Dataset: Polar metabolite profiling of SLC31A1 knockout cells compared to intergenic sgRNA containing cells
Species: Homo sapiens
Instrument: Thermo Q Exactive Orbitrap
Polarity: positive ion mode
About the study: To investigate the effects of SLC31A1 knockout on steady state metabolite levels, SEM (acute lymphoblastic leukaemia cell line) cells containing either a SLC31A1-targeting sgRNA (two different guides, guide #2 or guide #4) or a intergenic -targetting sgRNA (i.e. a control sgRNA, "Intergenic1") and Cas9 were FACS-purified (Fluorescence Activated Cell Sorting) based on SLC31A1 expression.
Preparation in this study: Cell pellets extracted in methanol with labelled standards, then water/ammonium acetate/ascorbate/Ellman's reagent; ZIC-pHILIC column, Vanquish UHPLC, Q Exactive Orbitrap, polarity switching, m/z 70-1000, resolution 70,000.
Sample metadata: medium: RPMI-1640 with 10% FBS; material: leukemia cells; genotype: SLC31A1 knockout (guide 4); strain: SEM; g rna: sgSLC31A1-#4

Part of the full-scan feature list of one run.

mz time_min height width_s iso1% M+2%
322.113 10.45 2.5e6 59 - -
224.076 10.57 1.1e7 14 7 2
248.076 10.57 3.3e6 18 12 -
208.081 10.57 2.9e6 33 9 -
284.097 10.59 1.8e7 10 10 2
231.011 10.63 2.6e6 12 - -
238.092 10.66 1.9e7 21 9 2
266.087 10.66 7.2e6 36 10 3
314.108 10.68 1.4e7 17 11 -
169.097 10.72 4.2e6 21 8 -
275.087 10.74 3.2e6 13 12 -
128.034 10.80 6.3e6 13 6 -
254.087 10.84 2.4e7 14 10 2
308.097 10.84 9.2e6 12 12 2
246.061 10.84 4.7e6 13 9 -
618.072 10.86 2.6e6 25 - -
272.076 10.88 1.1e7 12 12 -
617.947 10.88 2.5e6 31 - -
338.108 10.90 3.3e6 15 12 -
368.118 10.95 3.7e6 33 14 -
278.087 10.95 3.2e6 46 11 -
508.003 10.99 2.0e7 13 12 4
529.970 11.01 2.8e6 14 23 17
236.076 11.05 2.3e7 14 9 2
172.060 11.05 2.9e6 14 9 -
261.071 11.07 2.4e6 16 10 -
284.097 11.09 1.6e7 27 10 -
219.050 11.09 4.9e6 16 - -
314.108 11.13 1.8e7 14 12 -
330.103 11.14 4.7e6 10 10 -
335.058 11.14 3.3e6 12 12 -
228.050 11.16 3.3e6 13 11 -
206.066 11.18 1.7e7 14 7 1
142.050 11.18 3.7e6 16 6 -
210.061 11.22 7.8e6 9 7 -
231.011 11.22 2.4e6 15 - -
180.050 11.24 4.9e6 9 6 -
191.066 11.26 3.8e6 12 7 -
177.051 11.38 8.4e6 9 5 -
709.790 11.38 4.1e6 30 - -
258.061 11.38 3.3e6 16 12 -
264.071 11.39 2.0e7 10 10 2
134.045 11.39 9.3e6 9 5 -
621.442 11.41 2.6e6 32 - -
251.087 11.43 4.4e6 16 8 -
621.317 11.43 2.5e6 32 - -
710.362 11.45 2.8e6 27 - -
709.933 11.47 5.1e6 35 - -
710.219 11.47 4.0e6 35 - -
305.097 11.47 3.2e6 10 12 -
710.076 11.49 5.1e6 35 - -
242.642 11.53 3.0e6 15 - -
199.108 11.59 6.0e6 40 - -
260.040 11.63 3.0e6 10 10 -
180.087 11.65 2.9e7 49 7 -
271.056 11.66 3.9e6 12 11 5
126.055 11.68 2.8e6 47 - -
162.076 11.70 2.8e7 51 7 1
144.066 11.74 2.5e6 57 - -
278.087 11.84 3.8e7 10 11 2
239.139 11.99 2.7e6 443 14 -
210.061 12.05 9.8e6 10 6 -
193.034 12.05 5.0e6 10 7 -
175.024 12.05 2.6e6 12 7 -
215.016 12.11 4.8e6 10 7 -
250.056 12.32 2.8e6 12 8 -
171.113 12.34 4.4e6 13 - -
155.081 12.34 3.6e6 43 - -
245.027 12.36 3.1e6 12 8 -
171.113 12.51 5.1e6 20 - -
104.071 12.51 3.0e6 269 - -
118.086 12.61 5.5e6 23 - -
306.093 12.63 2.7e6 10 14 -
171.113 12.88 4.9e6 7 - -
180.087 12.98 8.2e6 7 - -
118.086 13.06 5.6e6 68 - -
171.113 13.08 4.2e6 15 - -
215.102 13.14 3.0e6 36 - -
185.092 13.41 3.0e6 28 9 -
171.113 13.45 4.3e6 11 - -
171.113 13.70 4.4e6 15 - -
155.127 13.80 4.4e6 18 - -
137.103 13.80 3.1e6 18 - -
344.058 13.84 1.0e7 12 12 2
322.076 13.84 9.9e6 12 12 2
245.113 13.94 4.6e6 22 10 -
171.113 14.10 4.2e6 52 - -
113.071 14.25 7.4e6 52 6 -
175.119 14.33 1.1e8 20 7 -
185.127 14.37 5.4e7 21 0 -
184.124 14.37 2.7e6 20 - -
118.086 14.41 5.9e6 73 - -
171.113 14.94 4.1e6 11 - -
171.113 15.12 4.2e6 13 - -
171.113 15.48 4.1e6 19 - -
171.113 15.82 4.2e6 50 - -
118.086 15.96 5.5e6 72 - -
171.113 16.57 3.8e6 40 - -
118.086 17.07 5.2e6 40 - -
171.113 17.15 3.0e6 8 - -
118.086 17.17 5.0e6 14 - -
146.165 17.23 2.5e6 28 - -
118.086 17.56 5.1e6 43 - -
146.165 17.84 3.6e6 130 8 -
234.077 17.86 3.3e6 145 - -
128.957 18.01 5.6e6 7 - -
128.959 18.01 3.3e6 8 - -
658.773 18.03 5.6e6 16 7 4
129.957 18.03 5.4e6 24 - -
738.810 18.03 2.8e6 16 12 -
380.899 18.03 2.6e6 21 - -
318.900 18.05 1.3e7 22 4 -
676.809 18.05 4.0e6 17 9 5
698.791 18.05 2.9e6 18 10 -
212.936 18.05 2.5e6 23 - -
402.882 18.07 1.1e7 20 6 3
424.864 18.07 1.1e7 20 5 -
314.902 18.07 5.8e6 20 3 3
654.828 18.07 4.6e6 17 8 -
358.892 18.07 3.8e6 20 6 -
716.828 18.07 2.9e6 18 13 7
128.953 18.09 4.9e8 24 - -
234.917 18.09 1.2e8 22 2 1
274.910 18.09 1.2e8 21 2 -
340.881 18.09 6.3e7 21 4 2
380.874 18.09 4.0e7 20 4 2
168.946 18.09 3.8e7 23 - -
446.846 18.09 2.8e7 18 5 3
486.838 18.09 1.5e7 18 5 -
552.810 18.09 1.3e7 18 7 4
296.918 18.09 6.9e6 21 5 -
508.846 18.09 6.3e6 18 - -
486.864 18.09 6.0e6 20 - -
592.828 18.09 5.9e6 16 10 -
570.846 18.09 5.5e6 20 8 5
252.928 18.09 5.3e6 23 - -
530.828 18.09 5.1e6 18 7 4
464.882 18.09 5.0e6 20 7 4
592.802 18.09 4.9e6 18 7 11
614.809 18.09 4.3e6 18 - -
636.791 18.09 3.8e6 16 8 5
632.846 18.09 3.4e6 20 11 7
548.865 18.09 3.3e6 18 10 5
130.958 18.09 3.1e6 20 - -
822.792 18.09 2.6e6 16 14 -
420.866 18.09 2.4e6 18 8 -
906.774 18.09 2.4e6 16 16 -
208.938 18.10 7.6e6 22 - -
250.891 18.39 4.3e6 13 2 7
290.884 18.39 3.4e6 13 - -
144.927 18.45 2.6e7 13 1 7
160.901 18.53 1.3e7 16 1 15
176.875 18.59 4.4e6 14 1 21
94.930 18.59 2.9e6 16 - -
250.051 18.61 4.5e6 45 - -
128.953 18.83 6.0e6 18 - -
128.953 19.24 3.9e6 43 - -
171.113 19.55 2.4e6 11 - -
146.165 19.69 3.0e6 33 - -
171.113 19.69 2.4e6 6 - -
234.077 19.91 2.7e6 61 8 2
212.095 19.95 2.4e7 91 - -
